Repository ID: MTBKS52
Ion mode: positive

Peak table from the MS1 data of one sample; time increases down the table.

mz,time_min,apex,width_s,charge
422.314,17.29,3.2e1,3,-
530.795,17.29,2.0e1,5,-
686.466,17.30,6.0e1,6,-
732.663,17.30,4.7e1,3,-
510.461,17.30,4.4e1,4,1
129.992,17.30,4.1e1,18,-
683.562,17.30,3.6e1,9,-
523.463,17.30,3.2e1,10,-
689.605,17.31,4.8e1,3,-
522.478,17.31,4.5e1,4,-
740.640,17.31,4.3e1,3,-
539.502,17.31,4.1e1,9,-
413.248,17.32,4.4e1,11,-
229.134,17.32,3.7e1,7,-
508.459,17.32,3.6e1,6,-
149.937,17.32,1.4e1,5,-
679.640,17.33,4.6e1,3,-
559.456,17.33,3.6e1,4,-
102.132,17.33,3.2e1,11,-
506.439,17.33,3.0e1,6,-
420.312,17.33,2.4e1,4,-
365.879,17.33,1.4e1,5,-
565.519,17.34,5.4e1,5,-
671.575,17.34,5.0e1,4,-
546.467,17.34,4.0e1,4,-
587.487,17.34,3.8e1,8,-
535.454,17.34,3.0e1,5,-
733.650,17.34,2.9e1,6,-
182.194,17.34,2.8e1,4,-
536.485,17.34,6.0e1,5,-
430.897,17.34,5.9e1,11,-
553.526,17.34,4.3e1,6,-
683.581,17.34,4.0e1,8,-
520.446,17.34,3.2e1,9,-
487.338,17.34,3.1e1,7,-
523.475,17.34,2.8e1,5,-
569.431,17.34,2.2e1,2,-
605.868,17.34,2.1e1,6,-
471.302,17.34,1.9e1,4,-
438.384,17.34,1.3e1,4,-
736.659,17.35,4.2e1,4,-
597.574,17.35,4.1e1,6,-
546.461,17.35,3.8e1,15,-
498.873,17.35,2.7e1,4,-
758.607,17.35,1.7e1,5,-
607.380,17.35,1.2e1,3,-
560.485,17.36,5.8e1,7,-
534.460,17.36,4.4e1,3,-
701.624,17.36,2.9e1,4,-
514.498,17.36,2.2e1,8,-
673.844,17.36,1.6e1,4,-
563.488,17.37,4.7e1,17,-
510.473,17.37,4.7e1,6,-
762.669,17.37,4.3e1,6,-
549.478,17.37,3.9e1,8,-
399.298,17.37,2.8e1,5,-
588.502,17.38,6.2e1,4,-
726.635,17.38,3.7e1,6,-
102.135,17.38,2.9e1,6,-
545.446,17.38,2.0e1,6,-
702.837,17.38,1.9e1,5,-
565.508,17.39,5.8e1,7,-
657.554,17.39,5.4e1,9,-
656.553,17.39,5.1e1,6,-
575.503,17.39,4.8e1,4,-
689.612,17.39,4.6e1,8,-
455.290,17.39,3.2e1,11,-
960.500,17.39,2.4e1,4,-
186.150,17.39,1.8e1,6,-
591.527,17.39,6.2e1,8,-
725.626,17.39,3.8e1,6,-
561.478,17.39,3.4e1,6,-
469.899,17.39,2.9e1,3,-
655.541,17.40,3.7e1,4,-
572.490,17.40,3.2e1,6,-
511.474,17.40,1.9e1,7,-
780.653,17.40,1.3e1,4,-
338.332,17.42,4.6e1,4,-
647.573,17.43,5.8e1,5,-
1221.630,17.43,5.6e1,2,-
759.336,17.43,5.0e1,3,-
586.499,17.43,4.1e1,7,-
629.526,17.43,3.9e1,5,-
680.658,17.43,3.9e1,4,-
835.414,17.43,3.6e1,2,-
665.604,17.44,5.6e1,11,-
839.401,17.44,5.5e1,4,-
670.574,17.44,5.4e1,8,-
755.351,17.44,4.5e1,3,-
687.617,17.44,3.9e1,6,-
492.428,17.44,2.5e1,5,-
899.543,17.44,2.0e1,4,-
103.963,17.44,1.6e1,8,-
663.596,17.45,5.7e1,3,-
933.417,17.45,4.7e1,3,1
522.470,17.45,4.5e1,6,-
584.574,17.45,4.2e1,8,-
553.517,17.45,4.1e1,5,-
815.422,17.45,4.1e1,3,-
512.483,17.45,3.9e1,4,-
556.547,17.45,3.2e1,5,-
752.646,17.45,2.6e1,8,-
482.442,17.45,2.1e1,6,-
598.564,17.45,3.7e1,4,-
569.422,17.45,2.1e1,6,-
627.517,17.46,3.2e1,3,-
513.470,17.46,2.2e1,5,-
574.490,17.47,6.1e1,10,-
526.504,17.47,5.2e1,6,-
601.508,17.47,4.8e1,4,-
611.572,17.47,4.3e1,4,-
699.589,17.47,3.8e1,6,-
496.449,17.47,3.2e1,3,-
764.658,17.47,3.0e1,6,-
492.417,17.47,2.5e1,5,-
421.303,17.47,2.3e1,6,-
700.606,17.48,5.1e1,5,-
961.498,17.48,2.8e1,5,-
682.594,17.49,5.8e1,6,-
698.601,17.49,4.3e1,3,-
597.583,17.49,4.0e1,6,-
535.458,17.49,3.2e1,9,-
102.133,17.49,2.5e1,5,-
762.667,17.50,3.7e1,9,-
549.485,17.50,3.7e1,6,-
639.512,17.50,3.7e1,5,-
760.666,17.50,3.4e1,6,-
558.460,17.50,2.7e1,6,-
215.123,17.50,2.6e1,7,-
511.478,17.50,2.4e1,4,-
509.459,17.50,2.2e1,5,-
543.421,17.50,1.8e1,4,-
631.545,17.50,5.5e1,4,-
637.599,17.50,5.4e1,4,-
659.586,17.50,4.7e1,8,-
685.581,17.50,4.5e1,3,-
723.628,17.50,3.5e1,8,-
585.460,17.50,2.6e1,6,-
518.449,17.50,2.5e1,6,-
544.443,17.50,2.4e1,4,-
603.527,17.51,5.7e1,7,-
524.477,17.51,5.4e1,10,-
714.627,17.51,5.4e1,4,-
684.584,17.51,5.3e1,20,-
553.505,17.51,5.2e1,14,-
273.158,17.51,4.8e1,7,-
589.511,17.51,4.7e1,8,-
539.490,17.51,3.4e1,5,-
738.676,17.51,3.4e1,4,-
506.427,17.51,3.2e1,5,-
740.645,17.51,2.7e1,4,-
525.487,17.51,2.6e1,6,-
727.605,17.51,2.6e1,5,-
962.535,17.51,1.6e1,4,-
569.812,17.51,1.3e1,5,-
645.553,17.52,5.7e1,7,-
581.542,17.52,5.6e1,16,-
540.514,17.52,5.6e1,8,-
577.507,17.52,5.5e1,3,-
520.453,17.52,3.8e1,11,-
498.465,17.52,3.0e1,9,-
506.442,17.52,2.9e1,10,-
518.437,17.52,2.7e1,8,-
519.425,17.52,2.2e1,4,-
530.796,17.52,2.0e1,4,-
802.725,17.52,1.9e1,4,-
463.373,17.52,1.1e1,4,-
536.480,17.53,5.7e1,16,-
708.653,17.53,5.0e1,5,-
823.476,17.53,3.6e1,4,-
959.502,17.53,2.6e1,6,-
565.512,17.54,6.1e1,6,-
656.560,17.54,5.4e1,5,-
742.658,17.54,3.7e1,9,-
774.651,17.54,3.6e1,4,-
687.613,17.54,3.5e1,4,-
533.449,17.54,3.2e1,5,-
559.457,17.54,2.8e1,8,-
514.494,17.54,2.2e1,11,-
509.445,17.54,2.0e1,6,-
886.558,17.54,1.9e1,4,-
614.519,17.55,6.0e1,8,-
600.514,17.55,5.1e1,11,-
629.534,17.55,4.5e1,18,-
508.451,17.55,4.0e1,18,-
625.593,17.55,3.6e1,4,-
523.461,17.55,3.4e1,9,-
541.528,17.55,2.9e1,4,-
961.527,17.55,2.5e1,3,-
527.505,17.55,2.3e1,6,-
785.675,17.55,2.1e1,4,-
427.278,17.55,1.6e1,5,-
696.626,17.56,5.3e1,7,-
586.495,17.56,4.2e1,6,-
772.663,17.56,2.9e1,6,-
756.673,17.56,2.0e1,4,-
722.646,17.56,5.9e1,3,-
720.644,17.56,5.4e1,5,-
659.577,17.56,5.4e1,5,-
524.489,17.56,5.3e1,4,-
182.190,17.56,4.8e1,13,-
560.473,17.56,4.4e1,3,-
587.487,17.56,4.4e1,9,-
736.680,17.56,4.1e1,3,-
600.505,17.56,3.7e1,5,-
539.499,17.56,3.4e1,4,-
621.570,17.57,6.1e1,8,-
617.521,17.57,6.0e1,6,-
748.672,17.57,5.5e1,4,-
698.603,17.57,5.0e1,5,-
575.490,17.57,4.4e1,10,-
597.575,17.57,4.3e1,7,-
639.615,17.57,2.8e1,6,-
593.545,17.58,5.1e1,4,-
675.613,17.58,4.5e1,5,-
683.566,17.58,3.2e1,4,-
561.477,17.58,3.2e1,6,-
519.437,17.58,2.1e1,4,-
534.461,17.59,4.0e1,7,-
547.457,17.59,3.5e1,6,-
543.431,17.59,2.6e1,8,-
834.641,17.59,2.1e1,5,-
700.611,17.60,4.9e1,5,1
326.867,17.60,3.0e1,6,-
643.546,17.61,4.7e1,6,-
470.438,17.61,1.6e1,5,-
105.962,17.61,5.5e1,5,-
637.600,17.61,5.4e1,4,-
129.992,17.61,4.9e1,10,-
102.135,17.61,4.4e1,7,-
589.512,17.61,3.9e1,6,-
766.669,17.61,3.7e1,6,-
186.147,17.61,3.5e1,6,-
522.472,17.61,3.4e1,3,-
571.452,17.61,2.9e1,6,-
583.567,17.61,2.9e1,4,-
751.668,17.61,2.0e1,5,-
569.424,17.61,1.8e1,5,-
530.814,17.62,3.7e1,3,-
229.134,17.62,3.3e1,5,-
625.515,17.62,2.8e1,6,-
1006.674,17.63,3.5e1,3,-
585.472,17.63,3.4e1,5,-
903.655,17.63,2.6e1,4,-
729.643,17.63,2.2e1,4,-
442.286,17.63,1.9e1,6,-
750.665,17.64,3.9e1,5,-
695.575,17.64,3.6e1,5,-
769.642,17.64,2.1e1,3,-
605.863,17.65,5.6e1,5,-
716.614,17.65,5.6e1,7,-
870.715,17.65,5.2e1,5,-
1222.641,17.65,2.8e1,9,-
512.474,17.65,2.6e1,4,-
102.098,17.65,2.6e1,3,-
506.435,17.65,2.3e1,4,-
673.840,17.66,6.2e1,10,-
1246.681,17.66,3.9e1,3,-
609.432,17.66,3.9e1,3,-
565.521,17.66,3.0e1,5,-
598.789,17.66,2.4e1,7,-
531.418,17.66,1.9e1,3,-
1279.573,17.66,1.3e1,3,-
938.699,17.67,5.4e1,10,-
683.582,17.67,4.0e1,3,-
772.652,17.67,3.6e1,5,-
761.655,17.67,3.2e1,5,-
431.899,17.67,2.4e1,4,-
597.461,17.67,2.1e1,10,-
712.852,17.67,1.8e1,3,-
702.612,17.67,5.3e1,6,-
870.702,17.67,5.3e1,4,-
724.637,17.67,5.3e1,15,-
538.492,17.67,4.9e1,8,-
945.765,17.67,4.8e1,8,-
734.614,17.67,4.4e1,5,-
1081.723,17.67,3.7e1,7,-
764.675,17.67,3.6e1,5,-
1346.593,17.67,3.0e1,4,-
1421.669,17.67,2.7e1,4,-
102.094,17.67,2.1e1,5,-
1212.668,17.67,1.5e1,3,-
1074.672,17.68,5.6e1,4,-
595.555,17.68,5.2e1,6,-
714.614,17.68,4.3e1,9,-
687.597,17.68,4.1e1,8,-
1142.641,17.68,3.7e1,6,-
508.449,17.68,2.3e1,4,-
197.970,17.68,1.6e1,4,-
877.776,17.69,5.7e1,9,-
666.761,17.69,4.9e1,7,-
522.464,17.69,3.5e1,8,-
1149.707,17.69,3.3e1,6,-
1550.572,17.69,2.3e1,5,-
558.464,17.69,2.2e1,5,-
1317.611,17.69,2.2e1,4,-
910.715,17.69,1.6e1,4,-
605.856,17.70,6.1e1,4,-
609.408,17.70,4.1e1,4,-
666.772,17.70,4.0e1,11,-
273.162,17.70,3.5e1,4,-
1217.696,17.70,3.1e1,6,-
940.717,17.70,2.8e1,6,-
556.538,17.70,2.6e1,5,-
569.560,17.70,2.5e1,5,-
922.704,17.70,2.4e1,6,-
509.463,17.70,1.6e1,8,-
1178.679,17.71,5.1e1,9,-
1246.634,17.71,5.0e1,5,-
771.781,17.71,3.3e1,7,-
597.591,17.71,2.8e1,5,-
523.450,17.71,2.6e1,5,-
1518.555,17.71,2.5e1,7,-
541.515,17.71,2.1e1,7,-
583.449,17.71,1.9e1,7,-
741.817,17.72,5.6e1,11,-
621.403,17.72,4.8e1,5,-
597.568,17.72,4.4e1,5,-
712.617,17.72,3.9e1,7,-
570.561,17.72,3.2e1,3,-
512.490,17.72,3.0e1,4,-
1285.682,17.72,2.6e1,7,-
242.926,17.72,2.4e1,5,-
605.532,17.72,6.0e1,4,-
870.716,17.72,5.7e1,3,1
602.530,17.72,5.6e1,4,-
643.534,17.72,4.4e1,5,-
710.625,17.72,3.8e1,5,-
1013.744,17.72,3.8e1,5,-
754.647,17.72,2.9e1,6,-
567.867,17.72,1.9e1,3,-
197.978,17.72,1.9e1,5,-
661.596,17.73,5.7e1,6,-
538.504,17.73,4.9e1,5,-
574.482,17.73,4.7e1,4,-
641.526,17.73,4.1e1,4,-
583.548,17.73,3.6e1,5,-
569.546,17.73,3.1e1,5,-
745.627,17.73,2.8e1,5,-
1414.566,17.73,2.0e1,6,-
536.484,17.74,5.3e1,7,-
581.530,17.74,5.0e1,9,-
129.992,17.74,4.9e1,6,-
685.588,17.74,4.5e1,5,-
600.503,17.74,4.2e1,5,-
709.621,17.74,4.0e1,5,-
703.626,17.74,3.9e1,6,-
535.459,17.74,3.3e1,10,-
561.481,17.74,3.2e1,6,-
672.580,17.75,6.2e1,11,-
651.602,17.75,6.0e1,7,-
720.632,17.75,5.9e1,4,-
524.479,17.75,5.8e1,9,-
689.602,17.75,5.3e1,3,-
671.570,17.75,4.3e1,6,-
553.517,17.75,3.6e1,6,-
533.452,17.75,2.7e1,5,-
759.689,17.75,2.2e1,4,-
818.715,17.75,1.7e1,4,-
497.462,17.75,1.5e1,4,-
659.573,17.76,5.8e1,4,-
682.587,17.76,5.7e1,4,-
554.527,17.76,5.6e1,4,-
614.515,17.76,5.4e1,5,-
670.577,17.76,5.2e1,15,-
577.500,17.76,5.1e1,4,-
586.485,17.76,4.9e1,3,-
526.487,17.76,4.3e1,8,-
534.470,17.76,3.9e1,6,-
562.491,17.77,6.1e1,13,-
809.790,17.77,5.6e1,4,-
645.549,17.77,5.6e1,5,-
603.507,17.77,5.5e1,4,-
551.501,17.77,4.3e1,5,-
563.491,17.77,4.3e1,7,-
721.590,17.77,4.2e1,6,-
527.499,17.77,1.6e1,5,-
565.511,17.77,5.0e1,6,-
413.248,17.77,4.2e1,5,-
537.886,17.77,3.8e1,3,-
498.467,17.77,2.3e1,4,-
602.512,17.78,6.1e1,5,-
696.606,17.78,5.6e1,11,-
587.483,17.78,4.4e1,7,-
718.661,17.79,5.5e1,3,-
716.641,17.79,5.2e1,6,-
100.018,17.82,5.5e1,2,-
114.021,17.82,3.4e1,3,-
313.893,17.83,4.9e1,3,-
400.788,17.83,3.9e1,3,-
341.890,17.83,3.9e1,3,-
178.993,17.83,3.4e1,4,-
183.963,17.83,4.7e1,6,-
328.873,17.83,2.3e1,5,-
109.975,17.84,2.2e1,3,-
108.969,17.84,2.1e1,3,-
391.773,17.85,2.4e1,5,-
130.013,17.86,3.3e1,9,-
147.970,17.86,2.2e1,4,-
354.816,17.87,4.9e1,5,-
